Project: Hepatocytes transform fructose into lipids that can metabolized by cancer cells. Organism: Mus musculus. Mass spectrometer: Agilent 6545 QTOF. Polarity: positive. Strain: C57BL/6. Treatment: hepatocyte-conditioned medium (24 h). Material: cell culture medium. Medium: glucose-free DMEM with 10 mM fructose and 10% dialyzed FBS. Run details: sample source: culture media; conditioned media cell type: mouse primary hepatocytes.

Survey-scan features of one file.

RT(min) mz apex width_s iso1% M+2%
1.35 349.2 2.3e3 2 - -
1.35 174.1 2.2e3 2 - -
1.35 194.1 2.1e3 4 - -
1.35 176.1 2.1e3 2 - -
1.35 185.1 1.6e3 3 - -
1.35 180.1 1.5e3 5 - -
1.35 151.1 1.2e3 5 - -
1.35 188.1 1.2e3 3 - -
1.35 302.2 8.5e2 3 - -
1.35 152.1 8.1e2 5 - -
1.35 183.1 6.7e2 3 - -
1.36 203.1 6.8e3 3 8 8
1.36 192.2 6.0e3 2 11 -
1.36 437.2 2.8e3 2 - -
1.36 191.1 2.6e3 2 - -
1.36 433.3 1.4e3 2 - -
1.36 176.1 1.1e3 3 - -
1.36 209.1 1.0e3 3 - -
1.36 169.1 9.5e2 4 - -
1.36 167.1 9.3e2 7 - -
1.36 159.1 9.1e2 7 - -
1.36 150.1 8.9e2 4 - -
1.37 166.1 4.2e3 5 - -
1.37 564.4 2.5e3 7 - -
1.37 275.1 1.2e3 4 - -
1.37 521.3 1.1e3 7 - -
1.37 165.1 1.1e3 5 - -
1.37 319.1 1.1e3 4 - -
1.37 162.1 9.0e2 3 - -
1.37 300.2 7.9e2 3 - -
1.37 363.1 7.2e2 6 - -
1.37 207.1 7.1e2 5 - -
1.38 280.1 1.3e4 2 7 -
1.38 327.2 3.2e3 3 - -
1.38 221.0 2.6e3 3 12 16
1.38 231.1 2.0e3 5 - -
1.38 185.1 1.2e3 3 - -
1.38 219.1 1.1e3 5 - -
1.38 297.1 6.7e2 4 - -
1.39 191.0 2.3e3 5 - -
1.39 194.1 1.5e3 3 - -
1.39 214.1 1.5e3 3 - -
1.39 195.1 1.3e3 7 - -
1.39 197.1 9.0e2 5 - -
1.39 209.1 7.7e2 6 - -
1.39 203.1 3.9e3 4 8 -
1.39 210.1 2.1e3 2 - -
1.39 569.3 1.2e3 5 34 -
1.39 226.0 9.9e2 3 - -
1.39 613.3 9.0e2 5 - -
1.40 164.0 1.6e3 4 - -
1.40 335.2 1.1e3 6 - -
1.40 219.1 1.1e3 5 - -
1.40 565.4 8.0e2 7 - -
1.41 481.3 4.4e3 4 24 -
1.41 162.1 3.9e3 3 - -
1.41 525.3 2.4e3 5 18 -
1.41 608.4 1.4e3 6 - -
1.41 652.4 8.4e2 6 - -
1.41 462.3 7.3e2 7 - -
1.41 298.0 6.8e2 3 - -
1.42 176.1 1.2e4 3 10 -
1.42 393.2 9.3e3 5 17 -
1.42 437.2 6.5e3 4 19 -
1.42 476.3 5.7e3 7 23 -
1.42 520.3 3.8e3 7 - -
1.42 210.1 3.2e3 3 14 -
1.42 227.0 2.4e3 4 - -
1.42 312.0 2.3e3 3 - -
1.42 175.1 1.4e3 2 - -
1.42 183.1 9.6e2 4 - -
1.42 235.2 9.0e2 5 - -
1.42 150.1 8.7e2 6 - -
1.42 220.1 8.2e2 3 - -
1.42 459.3 7.8e2 8 - -
1.42 430.9 7.7e2 3 - -
1.42 397.1 7.4e2 3 - -
1.43 349.2 1.4e4 5 13 3
1.43 432.3 8.3e3 6 18 -
1.43 167.1 1.5e3 8 - -
1.43 274.1 1.4e3 5 - -
1.43 379.2 1.4e3 5 20 -
1.43 200.0 1.1e3 5 - -
1.43 423.2 1.1e3 5 - -
1.43 385.3 8.5e2 2 - -
1.44 305.2 1.7e4 3 13 3
1.44 388.3 8.9e3 7 22 -
1.44 283.2 8.9e3 2 14 -
1.44 217.1 8.5e3 4 11 5
1.44 384.8 1.4e3 3 - -
1.44 415.3 1.4e3 7 - -
1.44 230.1 8.2e2 4 - -
1.44 374.2 7.4e2 7 - -
1.44 316.2 1.5e4 3 18 -
1.44 261.1 1.2e4 3 5 12
1.44 344.2 7.5e3 5 18 7
1.44 327.2 6.8e3 5 19 7
1.44 371.2 3.3e3 7 25 -
1.44 300.2 2.1e3 4 - -
1.44 262.1 1.5e3 3 - -
1.44 177.1 1.3e3 3 - -
1.44 291.1 1.0e3 3 - -
1.44 216.1 9.6e2 3 - -
1.44 181.0 9.5e2 5 - -
1.44 236.2 9.0e2 5 - -
1.44 453.2 7.7e2 6 - -
1.45 239.1 4.1e3 4 13 -
1.45 195.1 1.5e3 4 - -
1.45 409.2 1.3e3 4 29 -
1.45 321.1 1.3e3 4 - -
1.45 245.1 1.2e3 3 - -
1.45 155.1 9.2e2 4 - -
1.45 277.1 8.1e2 4 - -
1.45 490.3 7.0e2 3 - -
1.46 152.1 2.6e4 3 8 -
1.46 170.1 1.6e4 3 8 -
1.46 365.2 1.5e3 4 27 -
1.46 173.1 1.0e3 5 - -
1.47 402.3 1.0e3 7 - -
1.47 446.3 9.0e2 4 - -
1.47 358.2 8.8e2 7 - -
1.49 297.2 7.9e2 7 - -
1.49 264.9 9.0e2 5 - -
1.51 242.9 1.1e3 11 - -
1.51 462.8 7.5e2 8 - -
1.53 215.1 9.0e2 2 - -
1.53 513.4 8.5e2 5 - -
1.54 599.4 9.8e3 4 29 7
1.54 294.2 7.8e2 5 - -
1.54 165.1 2.6e3 5 - -
1.54 882.6 1.3e3 4 60 -
1.55 156.1 4.4e3 5 - -
1.56 526.4 4.5e3 4 24 -
1.56 441.8 3.7e3 4 16 -
1.56 442.3 2.0e3 5 - -
1.56 351.6 6.8e2 5 - -
1.57 526.9 3.2e3 4 - -
1.57 351.2 1.0e3 6 - -
1.58 192.2 1.1e3 3 - -
1.58 405.1 7.9e2 4 - -
1.59 215.1 1.5e3 5 - -
1.59 166.1 1.8e3 6 - -
1.61 206.2 1.2e3 4 - -
1.61 264.2 8.9e2 5 - -
1.61 440.9 8.5e2 16 - -
1.61 208.1 8.0e2 6 - -
1.62 367.1 4.6e4 5 17 4
1.62 335.1 5.9e3 6 20 7
1.62 430.2 3.7e3 8 23 -
1.62 217.1 1.3e3 4 - -
1.62 309.1 8.1e2 5 - -
1.62 748.8 8.0e2 5 - -
1.62 792.8 6.9e2 23 - -
1.63 160.0 4.3e3 6 10 -
1.63 203.1 6.9e2 5 - -
1.63 273.2 1.1e3 7 - -
1.68 192.1 4.1e3 8 20 -
1.69 278.2 4.1e3 8 20 -
1.71 309.2 1.7e3 6 - -
1.72 331.2 1.7e3 6 21 -
1.72 240.2 8.4e2 4 - -
1.72 220.1 8.0e2 4 - -
1.73 266.2 1.0e3 5 - -
1.73 334.3 7.8e2 6 - -
1.75 226.2 3.6e3 5 20 -
1.76 198.2 8.7e2 5 - -
1.78 184.2 9.0e2 5 - -
1.78 449.1 6.7e2 7 - -
1.79 384.3 2.0e3 6 32 -
1.80 389.3 1.4e3 6 - -
1.81 367.3 1.5e3 7 - -
1.82 171.1 2.5e3 5 - -
1.82 583.4 1.6e3 8 40 -
1.82 451.2 1.6e3 9 27 -
1.82 583.9 1.2e3 8 - -
1.87 175.1 6.7e2 7 - -
1.88 248.2 1.0e3 8 - -
1.89 713.4 8.0e2 5 37 -
1.90 228.2 1.8e3 8 20 -
1.90 193.2 7.2e2 10 - -
1.90 200.2 7.1e2 3 - -
1.91 163.1 7.4e2 9 - -
1.92 748.8 1.2e3 21 - -
1.92 239.2 6.9e2 5 - -
1.93 442.3 2.9e3 7 25 -
1.93 726.8 1.2e3 185 - -
1.93 352.9 3.5e3 244 - -
1.93 368.3 7.2e2 8 - -
1.94 460.3 3.9e3 3 - -
1.95 489.3 3.2e3 3 27 -
1.97 249.1 3.0e3 7 - -
1.97 263.1 1.7e3 7 - -
1.97 427.1 1.0e3 8 - -
1.97 505.3 7.0e2 6 - -
1.97 369.2 8.7e3 7 25 -
1.97 460.3 4.7e3 3 - -
1.97 503.3 1.9e3 6 31 -
1.97 219.2 7.6e2 6 - -
1.97 508.2 7.4e2 6 - -
1.97 811.3 6.9e2 6 65 -
1.98 387.2 7.4e5 7 22 3
1.98 404.2 1.2e5 7 18 3
1.98 474.3 9.8e4 8 23 4
1.98 267.1 7.7e4 7 13 2
1.98 790.4 1.1e4 5 47 12
1.98 795.3 1.7e3 6 50 -
1.99 431.2 2.6e4 8 23 -
1.99 409.2 1.5e4 8 24 4
1.99 488.3 1.5e4 8 - -
1.99 425.1 9.5e3 8 21 -
2.00 281.1 1.1e4 7 17 -
2.00 265.1 1.5e3 7 - -
2.00 446.3 1.5e3 9 26 -
2.00 461.3 1.3e3 9 25 -
2.00 203.1 7.3e2 6 - -
2.07 500.4 2.4e3 8 24 -
2.07 309.1 7.7e2 7 - -
2.07 426.3 1.2e3 7 30 -
2.09 748.8 1.5e3 35 - -
2.13 274.3 1.8e3 7 18 -
2.23 172.2 3.9e3 6 14 -
2.23 484.3 9.9e2 6 - -
2.24 558.4 1.5e3 8 41 -
2.25 244.3 1.2e3 7 - -
2.31 343.3 9.1e2 6 - -
2.36 272.3 7.8e2 5 - -
2.41 267.1 1.6e3 8 25 -
2.41 272.3 7.1e2 2 - -
2.41 226.3 2.9e3 8 - -
2.41 409.2 1.0e3 8 - -
2.43 313.2 8.2e2 8 - -
2.44 616.5 1.1e3 11 - -
2.45 388.2 9.9e2 8 - -
2.45 489.3 6.8e2 8 - -
2.46 237.1 2.2e3 3 - -
2.48 387.2 4.7e3 7 - -
2.49 474.3 3.1e3 7 27 -
2.49 488.3 2.0e3 7 - -
2.49 320.3 1.1e3 8 - -
2.49 379.2 8.1e2 8 - -
2.50 456.3 7.4e2 8 - -
2.51 159.0 3.9e3 283 - -
2.53 550.9 2.0e3 223 - -
2.65 304.3 8.2e2 8 - -
2.70 290.3 8.8e2 10 - -
2.72 199.0 4.8e3 571 - -
2.74 1298.7 7.1e2 79 - -
2.76 288.3 7.8e2 7 - -
2.79 470.3 9.0e2 8 34 -
2.80 456.3 1.3e3 7 35 -
2.81 369.2 1.6e3 7 25 -
2.83 280.2 1.5e3 6 25 -
2.84 219.2 1.4e3 5 - -
2.84 323.1 7.1e2 6 - -
2.86 327.1 2.6e3 7 20 -
2.86 946.8 9.6e2 361 - -
2.93 924.8 1.1e3 169 - -
2.95 449.1 9.3e2 8 - -
2.95 592.3 7.0e2 8 - -
2.95 522.2 6.7e2 8 - -
2.96 748.8 1.3e3 27 - -
3.05 487.4 7.3e2 13 - -
3.06 501.4 1.3e3 14 - -
3.07 515.4 7.4e2 11 45 -
3.12 748.8 1.3e3 6 - -
3.13 334.2 7.4e2 6 - -
3.19 748.8 1.3e3 3 - -
3.29 748.8 1.2e3 9 - -
3.38 286.3 1.5e3 9 - -
3.39 1100.8 8.0e2 171 - -
3.41 804.5 6.9e2 15 - -
3.43 284.3 1.0e3 9 - -
3.52 748.8 1.4e3 13 - -
3.55 1122.7 8.1e2 210 - -
3.63 314.3 2.4e3 8 - -
3.63 660.5 7.8e2 10 - -
3.65 515.4 1.3e3 17 - -
3.66 528.9 9.6e2 143 - -
3.67 568.3 1.4e3 8 38 -
3.67 616.5 1.1e3 9 - -
3.68 286.3 9.4e2 11 - -
3.69 177.0 9.1e3 304 - -
3.69 284.3 8.2e2 9 - -
3.70 374.9 2.2e3 262 - -
3.70 268.3 1.6e3 10 - -
3.77 572.4 1.7e3 8 28 -
3.83 529.4 7.3e2 23 - -
3.87 528.4 2.2e3 9 - -
3.90 544.3 1.9e3 8 34 -
3.93 484.4 3.0e3 9 35 -
3.93 655.3 7.8e2 12 38 -
3.97 440.4 4.0e3 7 21 -
4.01 520.3 1.9e3 7 30 -
4.03 748.8 1.5e3 10 - -
4.06 396.3 3.4e3 7 24 -
4.06 379.3 1.2e3 7 - -
4.12 371.2 8.0e2 8 - -
4.15 335.3 1.7e3 8 24 -
4.16 352.3 1.7e3 7 23 -
4.21 291.3 1.4e3 7 - -
4.26 748.8 1.4e3 11 - -
4.28 232.2 3.8e3 6 22 -
4.39 284.3 7.2e2 8 - -
4.40 748.8 1.3e3 14 - -
4.43 529.4 7.0e2 2 - -
4.45 369.1 1.7e3 9 - -
4.50 372.3 7.4e2 8 - -
4.51 496.3 1.5e3 8 - -
4.51 722.5 7.5e2 12 - -
4.64 577.3 6.0e3 9 - -
4.64 678.5 8.3e2 12 40 -
4.65 249.1 1.6e3 8 20 -
4.65 655.3 7.1e2 11 38 -
4.66 590.3 4.0e3 9 38 -
4.66 369.2 1.6e3 9 27 -
4.66 562.3 7.5e2 9 51 -
4.66 533.3 7.5e2 8 48 -
4.67 576.3 1.8e4 9 - -
4.67 489.2 1.4e4 9 30 6
4.68 578.3 1.3e3 9 - -
4.69 506.3 3.6e3 9 38 13
4.71 600.5 9.3e2 14 45 -
4.72 634.5 1.0e3 11 37 -
4.73 572.9 2.1e3 468 - -
4.79 556.4 1.3e3 15 - -
4.82 748.8 1.2e3 16 - -
4.82 590.4 1.1e3 10 - -
4.83 283.3 7.7e2 16 - -
4.85 512.4 1.4e3 16 39 -
4.86 283.3 8.8e2 2 - -
4.89 546.4 1.2e3 10 - -
4.89 283.3 1.0e3 9 - -
4.93 496.3 9.7e3 8 27 6
4.97 468.4 1.3e3 15 - -
4.99 502.4 8.3e2 10 - -
5.00 748.8 1.2e3 12 - -
5.05 282.3 5.7e3 33 - -
5.05 792.8 7.2e2 64 - -
5.10 424.4 1.2e3 16 32 -
5.12 748.8 1.3e3 9 - -
5.16 380.3 7.1e2 15 - -
5.20 312.3 1.1e3 8 25 -
5.25 748.8 1.2e3 6 - -
5.29 281.2 1.5e3 10 - -
5.32 321.2 1.6e3 10 - -
5.33 658.5 8.0e2 23 - -
5.34 748.8 1.1e3 3 - -
5.36 522.4 1.0e3 8 - -
5.40 748.8 1.1e3 3 - -
5.42 293.3 8.5e2 7 - -
5.42 792.8 7.6e2 17 - -
5.46 748.8 1.1e3 2 - -
5.47 283.3 1.3e3 33 - -
5.48 614.5 1.1e3 23 - -
5.49 748.8 1.2e3 6 - -
5.55 328.4 8.2e2 10 - -
5.61 570.5 1.2e3 24 - -
5.63 283.3 1.3e3 3 - -
5.64 526.4 1.4e3 26 - -
5.65 321.2 1.2e3 7 - -
5.68 283.3 1.4e3 3 - -
5.68 468.4 7.5e2 8 - -
5.72 792.8 8.9e2 37 - -
5.81 293.3 7.2e2 5 - -
5.82 321.2 1.4e3 6 - -
5.82 748.8 1.0e3 6 - -
5.86 482.4 1.5e3 24 - -
5.86 748.8 1.1e3 7 - -
5.86 968.8 7.3e2 184 - -
5.88 438.4 1.2e3 25 - -
5.94 283.3 1.3e3 10 - -
5.96 394.4 7.5e2 26 - -
6.00 356.4 1.7e3 14 26 -
6.00 328.4 7.1e2 12 - -
6.06 310.3 6.9e2 13 - -
6.10 770.8 1.1e3 487 - -
6.11 748.8 1.1e3 16 - -
6.20 376.3 6.8e2 9 - -
6.23 336.3 1.8e3 9 33 -
6.25 220.2 8.9e2 9 - -
6.25 748.8 1.0e3 3 - -
6.31 748.8 1.1e3 8 - -
6.39 576.3 2.0e3 7 44 -
6.39 590.3 1.5e3 7 33 -
6.41 433.2 1.1e3 6 - -
6.46 792.8 7.3e2 30 - -
6.47 748.8 1.0e3 5 - -
6.50 283.3 1.8e3 40 - -
6.51 352.3 9.4e2 10 - -
6.52 439.4 8.3e2 8 41 -
6.56 570.5 7.7e2 14 - -
6.57 748.8 8.9e2 5 - -
6.62 526.4 9.2e2 14 - -
6.63 748.8 7.5e2 3 - -
6.68 283.3 1.4e3 4 - -
6.68 748.8 7.6e2 3 - -
6.71 748.8 1.1e3 5 - -
6.72 283.3 1.5e3 6 - -
6.82 748.8 9.8e2 5 - -
6.83 411.2 9.6e2 11 36 -
